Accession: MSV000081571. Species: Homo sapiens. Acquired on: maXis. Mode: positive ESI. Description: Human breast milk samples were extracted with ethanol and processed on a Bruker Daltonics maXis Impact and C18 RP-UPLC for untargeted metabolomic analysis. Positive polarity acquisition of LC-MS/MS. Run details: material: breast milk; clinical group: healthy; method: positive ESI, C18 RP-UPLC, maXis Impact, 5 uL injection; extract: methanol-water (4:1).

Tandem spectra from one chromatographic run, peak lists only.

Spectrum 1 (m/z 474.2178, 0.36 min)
m/z & intensidad \\
132.1015 & 100 \\
86.0969 & 30 \\
145.0498 & 13 \\
163.0612 & 10 \\
133.1051 & 5 \\

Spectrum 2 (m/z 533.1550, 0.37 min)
m/z & intensidad \\
362.0955 & 100 \\
353.0905 & 50 \\
272.0653 & 38 \\
191.0385 & 32 \\
263.0594 & 25 \\
200.0442 & 18 \\
281.0715 & 18 \\
182.0328 & 16 \\
321.0501 & 14 \\
344.0907 & 11 \\
279.0385 & 9 \\
261.0287 & 8 \\
363.0611 & 6 \\
363.0939 & 6 \\
251.0592 & 5 \\
242.0530 & 5 \\
97.0294 & 4 \\

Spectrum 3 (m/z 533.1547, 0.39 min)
m/z & intensidad \\
362.0959 & 100 \\
272.0650 & 50 \\
191.0381 & 44 \\
353.0919 & 40 \\
281.0695 & 32 \\
263.0594 & 29 \\
182.0325 & 24 \\
200.0438 & 21 \\
321.0496 & 16 \\
279.0376 & 15 \\
344.0855 & 14 \\
363.1004 & 10 \\
261.0279 & 7 \\
332.0873 & 6 \\
323.0821 & 6 \\
363.0604 & 6 \\
381.0711 & 6 \\
302.0767 & 4 \\

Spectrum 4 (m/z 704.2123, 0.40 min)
m/z & intensidad \\
365.1051 & 100 \\
362.0967 & 29 \\
163.0598 & 10 \\
366.1088 & 6 \\
325.1123 & 5 \\
353.0905 & 5 \\
145.0487 & 4 \\

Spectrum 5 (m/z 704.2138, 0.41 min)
m/z & intensidad \\
365.1053 & 100 \\
362.0963 & 30 \\
163.0598 & 13 \\
366.1089 & 7 \\
353.0917 & 5 \\
325.1122 & 5 \\

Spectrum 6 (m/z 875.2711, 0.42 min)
m/z & intensidad \\
362.0964 & 100 \\
533.1545 & 12 \\
363.1001 & 8 \\
533.6568 & 5 \\

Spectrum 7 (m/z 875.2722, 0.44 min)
m/z & intensidad \\
362.0967 & 100 \\
533.1516 & 13 \\
363.0968 & 7 \\
353.0918 & 5 \\
533.6554 & 4 \\

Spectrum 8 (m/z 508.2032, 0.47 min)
m/z & intensidad \\
120.0807 & 100 \\
166.0863 & 68 \\
121.0846 & 12 \\
365.1046 & 10 \\
149.0609 & 6 \\
167.0904 & 6 \\
131.0494 & 5 \\
138.0528 & 5 \\

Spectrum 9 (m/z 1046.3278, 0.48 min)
m/z & intensidad \\
362.0966 & 100 \\
533.1525 & 42 \\
533.6564 & 18 \\
365.1036 & 17 \\
363.1011 & 9 \\
534.1603 & 6 \\
325.1130 & 5 \\
343.1231 & 5 \\

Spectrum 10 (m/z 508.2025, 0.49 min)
m/z & intensidad \\
120.0809 & 100 \\
166.0866 & 53 \\
365.1041 & 11 \\
149.0591 & 9 \\
167.0906 & 8 \\
121.0827 & 7 \\
131.0509 & 4 \\

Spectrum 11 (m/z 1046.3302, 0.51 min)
m/z & intensidad \\
362.0968 & 100 \\
533.1531 & 37 \\
533.6549 & 17 \\
365.1053 & 13 \\
534.1557 & 8 \\
363.0989 & 6 \\
325.1129 & 5 \\

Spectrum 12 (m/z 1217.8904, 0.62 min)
m/z & intensidad \\
362.0963 & 100 \\
533.1528 & 84 \\
533.6558 & 21 \\
365.1041 & 13 \\
534.1639 & 12 \\
363.1018 & 11 \\
876.2943 & 9 \\
704.2146 & 9 \\
366.1472 & 8 \\
325.1131 & 7 \\
343.1202 & 6 \\
163.0631 & 5 \\

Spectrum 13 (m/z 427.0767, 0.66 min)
m/z & intensidad \\
279.0388 & 100 \\
261.0319 & 75 \\
219.0168 & 17 \\
321.0510 & 15 \\
98.9759 & 12 \\
237.0278 & 11 \\
280.0389 & 11 \\
170.9977 & 11 \\
201.0076 & 10 \\
189.0112 & 10 \\
213.0062 & 9 \\
365.1020 & 8 \\
262.0272 & 8 \\
185.0125 & 8 \\
158.9937 & 8 \\
297.0582 & 7 \\
177.0098 & 7 \\
195.0101 & 6 \\

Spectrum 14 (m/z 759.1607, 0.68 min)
m/z & intensidad \\
321.0514 & 100 \\
483.1023 & 96 \\
279.0405 & 57 \\
603.1453 & 56 \\
261.0297 & 54 \\
435.0564 & 43 \\
417.0456 & 27 \\
437.0544 & 24 \\
484.1025 & 12 \\
393.0759 & 12 \\
322.0521 & 12 \\
543.1428 & 11 \\
418.0539 & 9 \\
213.0084 & 8 \\
419.0486 & 8 \\
359.0042 & 7 \\
366.1368 & 7 \\
604.1436 & 7 \\

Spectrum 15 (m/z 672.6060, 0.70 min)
m/z & intensidad \\
362.0946 & 100 \\
353.0950 & 45 \\
321.0521 & 39 \\
200.0444 & 28 \\
182.0349 & 20 \\
263.0596 & 20 \\
281.0705 & 18 \\
365.1030 & 17 \\
191.0407 & 15 \\
279.0416 & 12 \\
227.0525 & 12 \\
381.0812 & 12 \\
483.0950 & 11 \\
344.0931 & 10 \\
272.0706 & 10 \\
622.0357 & 9 \\
264.0598 & 8 \\
623.0214 & 8 \\

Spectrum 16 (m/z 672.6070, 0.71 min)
m/z & intensidad \\
362.0972 & 100 \\
353.0936 & 51 \\
191.0395 & 37 \\
272.0652 & 30 \\
263.0578 & 17 \\
622.0298 & 13 \\
200.0406 & 13 \\
365.1068 & 13 \\
321.0486 & 12 \\
332.0804 & 10 \\
182.0320 & 9 \\
279.0355 & 9 \\
273.0632 & 8 \\
281.0696 & 7 \\
197.0538 & 6 \\
138.0531 & 6 \\
323.0688 & 6 \\
213.0382 & 6 \\

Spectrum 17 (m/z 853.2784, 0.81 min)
m/z & intensidad \\
511.1656 & 100 \\
204.0894 & 44 \\
365.1096 & 20 \\
512.1650 & 18 \\
416.0354 & 8 \\
508.1652 & 8 \\
570.5693 & 7 \\
764.6271 & 7 \\
366.1100 & 7 \\
663.9360 & 6 \\
670.3622 & 6 \\
483.1191 & 6 \\
513.5656 & 6 \\
276.9977 & 6 \\
205.0901 & 6 \\
628.1251 & 6 \\
417.0518 & 5 \\
512.2231 & 5 \\

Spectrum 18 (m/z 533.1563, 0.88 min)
m/z & intensidad \\
362.0990 & 100 \\
200.0434 & 28 \\
353.0956 & 28 \\
272.0624 & 23 \\
261.0299 & 22 \\
365.1038 & 17 \\
191.0384 & 15 \\
321.0491 & 14 \\
363.1034 & 14 \\
332.0868 & 13 \\
354.0907 & 12 \\
279.0384 & 12 \\
281.0821 & 10 \\
263.0626 & 9 \\
344.9958 & 8 \\
224.9973 & 8 \\
182.0286 & 8 \\
335.0639 & 8 \\

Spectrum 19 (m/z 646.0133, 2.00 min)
m/z & intensidad \\
644.0071 & 100 \\
400.4734 & 10 \\
539.9975 & 9 \\
622.0355 & 9 \\
115.0476 & 8 \\
540.9974 & 8 \\
222.0081 & 7 \\
479.8205 & 7 \\
454.9859 & 7 \\
495.3157 & 6 \\
519.8394 & 6 \\
423.0600 & 6 \\
359.9381 & 6 \\
499.9402 & 6 \\
400.4090 & 5 \\

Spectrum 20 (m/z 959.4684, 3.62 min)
m/z & intensidad \\
286.1758 & 100 \\
183.1480 & 25 \\
287.1778 & 18 \\
211.1436 & 17 \\
385.2414 & 7 \\
858.9080 & 6 \\
189.1235 & 5 \\
859.3986 & 5 \\
888.1844 & 4 \\

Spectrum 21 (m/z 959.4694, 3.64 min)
m/z & intensidad \\
286.1765 & 100 \\
211.1451 & 30 \\
287.1789 & 23 \\
183.1480 & 23 \\
189.1241 & 9 \\
858.8959 & 7 \\
171.1127 & 6 \\
385.2474 & 5 \\
830.6597 & 5 \\
440.7440 & 5 \\
284.1637 & 5 \\
858.4037 & 4 \\
212.1486 & 4 \\

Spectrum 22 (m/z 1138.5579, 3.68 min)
m/z & intensidad \\
286.1775 & 100 \\
183.1485 & 15 \\
1067.4983 & 12 \\
287.1825 & 11 \\
233.1668 & 9 \\
967.1997 & 8 \\
1037.7729 & 8 \\
126.1273 & 7 \\
233.0821 & 7 \\
1042.5715 & 7 \\
1040.4966 & 7 \\
644.0192 & 6 \\
1101.5365 & 6 \\
292.9529 & 6 \\
1039.2805 & 6 \\
184.1506 & 6 \\
812.0411 & 6 \\
1014.4810 & 6 \\

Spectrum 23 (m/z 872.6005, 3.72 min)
m/z & intensidad \\
286.1757 & 100 \\
183.1491 & 28 \\
157.1329 & 28 \\
211.1441 & 22 \\
287.1789 & 19 \\
244.0897 & 14 \\
254.1694 & 12 \\
227.1163 & 12 \\
86.0989 & 11 \\
428.2114 & 10 \\
184.1546 & 9 \\
101.0712 & 8 \\
240.1364 & 8 \\
185.1246 & 8 \\
672.5721 & 7 \\
571.3188 & 7 \\
286.2111 & 7 \\
186.1693 & 7 \\

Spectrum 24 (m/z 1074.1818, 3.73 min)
m/z & intensidad \\
286.1762 & 100 \\
183.1483 & 19 \\
211.1424 & 15 \\
287.1755 & 14 \\
979.4620 & 11 \\
979.1466 & 7 \\
385.2538 & 6 \\
940.0973 & 6 \\
979.8235 & 6 \\
845.7116 & 6 \\
774.9964 & 6 \\
189.1235 & 5 \\
846.0520 & 5 \\
902.4183 & 5 \\
946.1051 & 5 \\
978.7862 & 4 \\
945.7638 & 4 \\
1063.6821 & 4 \\

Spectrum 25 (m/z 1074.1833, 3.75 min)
m/z & intensidad \\
286.1753 & 100 \\
211.1432 & 19 \\
183.1508 & 19 \\
385.2490 & 7 \\
896.7424 & 7 \\
845.7079 & 7 \\
979.1284 & 6 \\
315.1235 & 5 \\
711.3258 & 5 \\
189.1232 & 5 \\
940.4245 & 5 \\
287.1741 & 4 \\
939.7557 & 4 \\
169.1327 & 4 \\
670.5114 & 4 \\
902.4023 & 4 \\
1005.4641 & 4 \\
978.7784 & 4 \\

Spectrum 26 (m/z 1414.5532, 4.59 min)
m/z & intensidad \\
310.2127 & 100 \\
213.1588 & 88 \\
183.1489 & 78 \\
1414.5574 & 75 \\
211.1427 & 67 \\
453.2476 & 49 \\
354.1783 & 48 \\
423.2979 & 46 \\
185.1641 & 43 \\
552.3184 & 38 \\
1308.7469 & 31 \\
226.1181 & 28 \\
1362.0189 & 25 \\
762.4556 & 24 \\
1308.9816 & 22 \\
862.4777 & 21 \\
395.2972 & 19 \\
1361.5029 & 18 \\

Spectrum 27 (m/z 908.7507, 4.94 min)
m/z & intensidad \\
226.1178 & 100 \\
211.1448 & 41 \\
624.3741 & 28 \\
183.1481 & 25 \\
354.1752 & 22 \\
198.1210 & 22 \\
323.1711 & 21 \\
169.1346 & 21 \\
197.1271 & 18 \\
261.1210 & 16 \\
340.1623 & 16 \\
327.1672 & 16 \\
436.2492 & 16 \\
697.3631 & 14 \\
200.1403 & 14 \\
115.0850 & 13 \\
716.3557 & 13 \\
387.1982 & 13 \\

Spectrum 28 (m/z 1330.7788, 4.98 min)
m/z & intensidad \\
226.1184 & 100 \\
183.1495 & 49 \\
436.2538 & 43 \\
367.2363 & 40 \\
323.1685 & 33 \\
624.3713 & 29 \\
217.1356 & 25 \\
136.0742 & 25 \\
410.2361 & 24 \\
211.1452 & 23 \\
268.1650 & 23 \\
344.1935 & 23 \\
566.3372 & 20 \\
470.2424 & 20 \\
169.0981 & 19 \\
511.2911 & 19 \\
327.1701 & 19 \\
480.3162 & 18 \\

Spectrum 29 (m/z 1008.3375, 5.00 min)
m/z & intensidad \\
226.1183 & 100 \\
183.1492 & 44 \\
211.1444 & 44 \\
323.1697 & 32 \\
227.1208 & 22 \\
169.1310 & 21 \\
354.1741 & 18 \\
268.1640 & 15 \\
716.3582 & 15 \\
136.0746 & 15 \\
436.2547 & 15 \\
624.3674 & 14 \\
578.3038 & 14 \\
473.2387 & 14 \\
197.1303 & 14 \\
198.1237 & 14 \\
367.2348 & 14 \\
410.2392 & 13 \\

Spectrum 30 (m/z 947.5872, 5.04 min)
m/z & intensidad \\
226.1182 & 100 \\
183.1493 & 49 \\
211.1442 & 37 \\
354.1773 & 36 \\
169.1333 & 31 \\
323.1720 & 29 \\
227.1184 & 27 \\
110.0701 & 26 \\
198.1244 & 25 \\
120.0818 & 24 \\
129.1006 & 22 \\
327.1637 & 22 \\
453.2448 & 21 \\
252.1075 & 20 \\
862.4827 & 20 \\
511.2811 & 19 \\
473.2380 & 19 \\
324.2285 & 19 \\

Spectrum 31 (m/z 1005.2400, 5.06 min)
m/z & intensidad \\
226.1177 & 100 \\
211.1410 & 47 \\
183.1504 & 34 \\
354.1779 & 21 \\
340.1623 & 19 \\
323.1756 & 18 \\
598.2991 & 17 \\
367.2363 & 17 \\
227.1215 & 16 \\
233.1279 & 16 \\
396.2182 & 15 \\
511.2803 & 15 \\
339.2021 & 15 \\
624.3696 & 15 \\
677.3864 & 15 \\
410.2353 & 14 \\
198.1227 & 14 \\
110.0715 & 14 \\

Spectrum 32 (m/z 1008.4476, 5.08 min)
m/z & intensidad \\
226.1187 & 100 \\
183.1478 & 50 \\
211.1424 & 40 \\
198.1251 & 28 \\
217.1329 & 19 \\
323.1705 & 16 \\
169.1346 & 16 \\
436.2524 & 16 \\
470.2434 & 16 \\
448.2331 & 15 \\
354.1748 & 15 \\
227.1207 & 15 \\
268.1625 & 15 \\
226.1526 & 14 \\
566.3356 & 14 \\
120.0780 & 14 \\
367.2325 & 13 \\
212.1444 & 13 \\

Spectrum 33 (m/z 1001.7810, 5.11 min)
m/z & intensidad \\
226.1189 & 100 \\
183.1491 & 60 \\
211.1431 & 46 \\
323.1755 & 39 \\
245.1264 & 31 \\
436.2571 & 28 \\
198.1222 & 27 \\
354.1727 & 27 \\
511.2863 & 27 \\
217.1319 & 24 \\
233.1275 & 22 \\
453.2462 & 22 \\
406.7269 & 21 \\
327.1640 & 20 \\
155.1194 & 18 \\
624.3671 & 18 \\
136.0806 & 17 \\
324.2257 & 16 \\

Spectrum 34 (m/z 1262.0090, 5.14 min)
m/z & intensidad \\
226.1174 & 100 \\
436.2529 & 76 \\
203.1198 & 58 \\
183.1498 & 51 \\
323.1718 & 47 \\
211.1444 & 43 \\
598.3058 & 38 \\
226.1579 & 37 \\
198.1240 & 35 \\
231.1171 & 32 \\
1059.6237 & 29 \\
946.5278 & 27 \\
327.1633 & 27 \\
309.1524 & 26 \\
169.1326 & 25 \\
511.2844 & 24 \\
470.2481 & 24 \\
184.1512 & 21 \\

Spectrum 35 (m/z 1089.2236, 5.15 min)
m/z & intensidad \\
226.1174 & 100 \\
211.1431 & 47 \\
183.1479 & 32 \\
354.1773 & 23 \\
624.3763 & 22 \\
323.1719 & 21 \\
367.2374 & 21 \\
115.0883 & 21 \\
566.3314 & 20 \\
327.1606 & 20 \\
453.2475 & 19 \\
572.3311 & 19 \\
286.1385 & 18 \\
342.1876 & 18 \\
788.4302 & 18 \\
436.2491 & 18 \\
511.2846 & 17 \\
198.1249 & 17 \\

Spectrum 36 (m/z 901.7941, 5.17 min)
m/z & intensidad \\
226.1193 & 100 \\
211.1445 & 26 \\
203.1213 & 25 \\
323.1688 & 24 \\
183.1486 & 24 \\
624.3704 & 22 \\
169.1323 & 20 \\
436.2533 & 19 \\
197.1259 & 19 \\
233.1284 & 18 \\
226.1538 & 17 \\
198.1266 & 16 \\
354.1748 & 16 \\
231.1158 & 15 \\
217.1329 & 14 \\
129.1029 & 14 \\
453.2418 & 14 \\
511.2870 & 14 \\

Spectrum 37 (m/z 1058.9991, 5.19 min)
m/z & intensidad \\
226.1202 & 100 \\
203.1203 & 52 \\
183.1483 & 51 \\
211.1418 & 44 \\
226.1530 & 35 \\
169.1346 & 29 \\
438.3074 & 29 \\
511.2780 & 27 \\
354.1734 & 26 \\
436.2538 & 26 \\
470.2469 & 23 \\
197.1313 & 22 \\
198.1230 & 22 \\
422.2387 & 20 \\
862.4847 & 20 \\
231.1164 & 20 \\
507.2238 & 20 \\
217.1356 & 20 \\

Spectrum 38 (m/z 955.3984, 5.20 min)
m/z & intensidad \\
226.1197 & 100 \\
211.1431 & 41 \\
198.1227 & 40 \\
183.1530 & 29 \\
217.1382 & 29 \\
169.1335 & 22 \\
227.1239 & 22 \\
298.1756 & 21 \\
169.1015 & 19 \\
698.3654 & 19 \\
309.1496 & 18 \\
129.1015 & 17 \\
436.2504 & 17 \\
282.1781 & 16 \\
410.2347 & 15 \\
200.1447 & 15 \\
454.2479 & 15 \\
889.5396 & 15 \\

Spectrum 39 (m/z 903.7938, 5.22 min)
m/z & intensidad \\
226.1181 & 100 \\
211.1441 & 56 \\
203.1216 & 52 \\
169.1319 & 47 \\
183.1491 & 45 \\
198.1232 & 45 \\
697.3725 & 34 \\
354.1812 & 33 \\
257.1246 & 29 \\
507.2209 & 25 \\
217.1322 & 25 \\
436.2521 & 25 \\
227.1229 & 24 \\
624.3677 & 22 \\
550.3339 & 22 \\
511.2870 & 22 \\
525.3320 & 21 \\
663.4127 & 21 \\

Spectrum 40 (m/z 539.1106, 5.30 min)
m/z & intensidad \\
539.1121 & 100 \\
480.0950 & 10 \\
481.0988 & 7 \\
494.0982 & 6 \\
450.0780 & 6 \\
482.1113 & 6 \\
537.1035 & 5 \\
466.1097 & 5 \\
153.0299 & 5 \\
390.1684 & 5 \\
299.0916 & 5 \\
363.4214 & 4 \\
452.1055 & 4 \\
293.1429 & 4 \\
452.0800 & 4 \\
314.8928 & 4 \\
194.8798 & 4 \\
375.4134 & 4 \\

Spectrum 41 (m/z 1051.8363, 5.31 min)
m/z & intensidad \\
226.1186 & 100 \\
211.1444 & 60 \\
183.1497 & 40 \\
453.2404 & 32 \\
436.2563 & 27 \\
323.1690 & 26 \\
227.1208 & 25 \\
624.3718 & 25 \\
268.1658 & 22 \\
437.2602 & 21 \\
410.2393 & 21 \\
327.1675 & 21 \\
197.1270 & 19 \\
354.1797 & 19 \\
169.1333 & 19 \\
282.1812 & 18 \\
511.2802 & 17 \\
470.2471 & 17 \\

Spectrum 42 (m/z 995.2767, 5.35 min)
m/z & intensidad \\
226.1185 & 100 \\
198.1208 & 50 \\
211.1432 & 49 \\
183.1469 & 31 \\
624.3752 & 30 \\
197.1284 & 29 \\
436.2505 & 27 \\
354.1845 & 23 \\
252.1071 & 21 \\
199.1292 & 17 \\
136.0748 & 17 \\
217.1304 & 16 \\
453.2440 & 16 \\
120.0772 & 16 \\
911.5099 & 16 \\
890.5515 & 15 \\
470.2330 & 15 \\
452.2878 & 15 \\

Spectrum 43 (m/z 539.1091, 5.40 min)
m/z & intensidad \\
539.1103 & 100 \\
480.0945 & 29 \\
482.0933 & 10 \\
537.1048 & 9 \\
465.1172 & 9 \\
374.0689 & 8 \\
450.0836 & 6 \\
193.0346 & 5 \\
293.1575 & 5 \\
411.0796 & 4 \\
283.1729 & 4 \\
321.0457 & 4 \\
167.0255 & 4 \\
323.0019 & 4 \\
270.9586 & 4 \\
464.1202 & 4 \\
264.9698 & 4 \\
266.8601 & 4 \\

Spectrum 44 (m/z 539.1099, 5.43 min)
m/z & intensidad \\
539.1113 & 100 \\
480.0938 & 20 \\
511.1029 & 8 \\
481.1082 & 7 \\
365.1006 & 7 \\
454.1195 & 7 \\
149.0114 & 7 \\
284.0348 & 6 \\
364.9948 & 6 \\
482.0959 & 6 \\
523.1532 & 6 \\
221.0244 & 6 \\
451.1056 & 6 \\
537.0944 & 6 \\
429.9472 & 5 \\
486.1114 & 5 \\
452.1121 & 5 \\
184.9763 & 5 \\

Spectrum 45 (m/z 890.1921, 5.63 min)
m/z & intensidad \\
269.1717 & 100 \\
644.0137 & 82 \\
645.0215 & 16 \\
294.1905 & 11 \\
183.1487 & 8 \\
290.8916 & 8 \\
629.3250 & 7 \\
464.2276 & 7 \\
784.9569 & 7 \\
341.1911 & 7 \\
122.0874 & 7 \\
683.1828 & 7 \\
344.2020 & 7 \\
226.1220 & 6 \\
517.2856 & 6 \\
200.1345 & 6 \\
270.1712 & 6 \\
136.0753 & 6 \\

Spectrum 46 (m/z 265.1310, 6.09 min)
m/z & intensidad \\
265.1313 & 100 \\
247.1213 & 47 \\
229.1079 & 21 \\
211.1025 & 9 \\
248.1227 & 7 \\
249.1202 & 3 \\
147.0356 & 2 \\
131.0035 & 2 \\
177.0455 & 2 \\
159.0304 & 2 \\
216.0362 & 2 \\
110.9725 & 2 \\
256.1394 & 2 \\
168.0316 & 2 \\
192.0243 & 2 \\

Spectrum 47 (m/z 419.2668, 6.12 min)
m/z & intensidad \\
265.1324 & 100 \\
247.1207 & 66 \\
283.1389 & 18 \\
229.1112 & 14 \\
266.1347 & 9 \\
211.1014 & 9 \\
248.1256 & 8 \\

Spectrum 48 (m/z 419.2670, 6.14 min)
m/z & intensidad \\
265.1331 & 100 \\
247.1230 & 47 \\
211.1018 & 13 \\
266.1371 & 12 \\
229.1095 & 8 \\
248.1231 & 5 \\
283.1433 & 5 \\
160.9441 & 4 \\

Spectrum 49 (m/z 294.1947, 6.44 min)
m/z & intensidad \\
275.1521 & 100 \\
149.0109 & 34 \\
167.0216 & 28 \\
257.1406 & 28 \\
223.0451 & 23 \\
276.1523 & 15 \\
239.1375 & 14 \\
257.2108 & 12 \\
131.0023 & 11 \\
179.0496 & 7 \\
210.9306 & 7 \\
259.1349 & 7 \\
135.9975 & 7 \\
234.8764 & 7 \\
112.9925 & 7 \\
191.0571 & 7 \\
275.2012 & 7 \\
93.0660 & 7 \\

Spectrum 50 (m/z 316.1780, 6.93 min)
m/z & intensidad \\
275.1528 & 100 \\
293.1650 & 37 \\
276.1596 & 23 \\
257.1398 & 14 \\
239.1354 & 13 \\
258.1429 & 5 \\
277.1580 & 5 \\
271.1005 & 4 \\
203.0585 & 4 \\

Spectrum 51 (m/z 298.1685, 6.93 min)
m/z & intensidad \\
275.1519 & 100 \\
257.1427 & 44 \\
293.1649 & 43 \\
276.1550 & 16 \\
239.1346 & 8 \\
147.1138 & 6 \\
277.1767 & 5 \\
109.1012 & 5 \\
213.8586 & 5 \\
295.1599 & 5 \\
294.1638 & 4 \\
191.0550 & 4 \\
240.9973 & 4 \\
277.1520 & 4 \\

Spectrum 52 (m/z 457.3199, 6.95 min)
m/z & intensidad \\
275.1530 & 100 \\
293.1632 & 43 \\
257.1429 & 25 \\
239.1318 & 14 \\
276.1557 & 12 \\
294.1648 & 6 \\
311.1772 & 5 \\

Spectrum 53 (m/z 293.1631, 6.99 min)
m/z & intensidad \\
275.1536 & 100 \\
293.1628 & 28 \\
239.1339 & 22 \\
257.1453 & 14 \\
276.1566 & 10 \\
240.1342 & 5 \\

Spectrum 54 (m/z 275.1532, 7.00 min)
m/z & intensidad \\
275.1534 & 100 \\
257.1449 & 28 \\
239.1331 & 20 \\
240.1351 & 5 \\
258.1402 & 4 \\
96.0622 & 3 \\
173.0544 & 3 \\
215.0975 & 3 \\
212.9495 & 2 \\
110.9748 & 2 \\
195.0657 & 2 \\
179.0181 & 2 \\
139.0813 & 2 \\
188.0015 & 2 \\
264.9768 & 2 \\
82.9822 & 2 \\
207.0526 & 2 \\
273.1107 & 2 \\

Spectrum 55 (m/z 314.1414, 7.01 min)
m/z & intensidad \\
275.1518 & 100 \\
293.1649 & 36 \\
257.1434 & 30 \\
239.1316 & 29 \\
276.1545 & 22 \\
311.1700 & 11 \\
251.0662 & 11 \\
271.1036 & 11 \\
277.1815 & 10 \\
277.1580 & 10 \\
121.0994 & 8 \\
258.1573 & 8 \\
146.9995 & 7 \\
149.0669 & 7 \\
269.0758 & 7 \\
97.9903 & 7 \\
279.1497 & 6 \\
148.9664 & 6 \\

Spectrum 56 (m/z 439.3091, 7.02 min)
m/z & intensidad \\
275.1522 & 100 \\
293.1622 & 28 \\
239.1300 & 19 \\
276.1543 & 16 \\
257.1445 & 13 \\
294.1703 & 9 \\
258.1463 & 6 \\

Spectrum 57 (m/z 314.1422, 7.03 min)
m/z & intensidad \\
275.1529 & 100 \\
257.1435 & 36 \\
293.1632 & 34 \\
239.1292 & 18 \\
161.0126 & 11 \\
276.1547 & 8 \\
309.1353 & 6 \\
179.0497 & 6 \\
98.9575 & 6 \\
249.1091 & 6 \\
105.0353 & 5 \\
174.9893 & 5 \\
245.0680 & 5 \\
291.2068 & 5 \\
308.1339 & 5 \\
95.0847 & 5 \\
253.0139 & 5 \\
146.9978 & 4 \\

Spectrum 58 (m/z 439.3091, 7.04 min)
m/z & intensidad \\
275.1533 & 100 \\
293.1620 & 48 \\
257.1410 & 35 \\
239.1340 & 14 \\
240.1414 & 9 \\
258.1460 & 6 \\
276.1542 & 5 \\
401.1805 & 5 \\
267.2824 & 5 \\
261.0263 & 5 \\
202.9728 & 5 \\
378.0837 & 4 \\
325.2280 & 4 \\
322.1458 & 4 \\

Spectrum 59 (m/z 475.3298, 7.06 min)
m/z & intensidad \\
275.1534 & 100 \\
293.1653 & 34 \\
257.1404 & 32 \\
239.1360 & 11 \\
276.1524 & 7 \\
294.1693 & 6 \\
84.9594 & 5 \\
152.0246 & 5 \\
311.1739 & 5 \\
336.2326 & 5 \\
371.2050 & 5 \\
439.3180 & 5 \\
154.9378 & 4 \\
220.9720 & 4 \\
276.1214 & 4 \\
171.0160 & 4 \\

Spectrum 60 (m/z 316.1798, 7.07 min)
m/z & intensidad \\
275.1529 & 100 \\
293.1631 & 39 \\
257.1425 & 34 \\
276.1569 & 31 \\
149.0606 & 23 \\
239.1311 & 16 \\
277.1582 & 14 \\
279.1430 & 11 \\
258.1477 & 8 \\
271.0942 & 7 \\
251.1067 & 7 \\
93.0706 & 7 \\
174.9936 & 7 \\
311.1756 & 6 \\
189.0176 & 6 \\
276.1929 & 6 \\
276.2974 & 6 \\
119.0830 & 6 \\
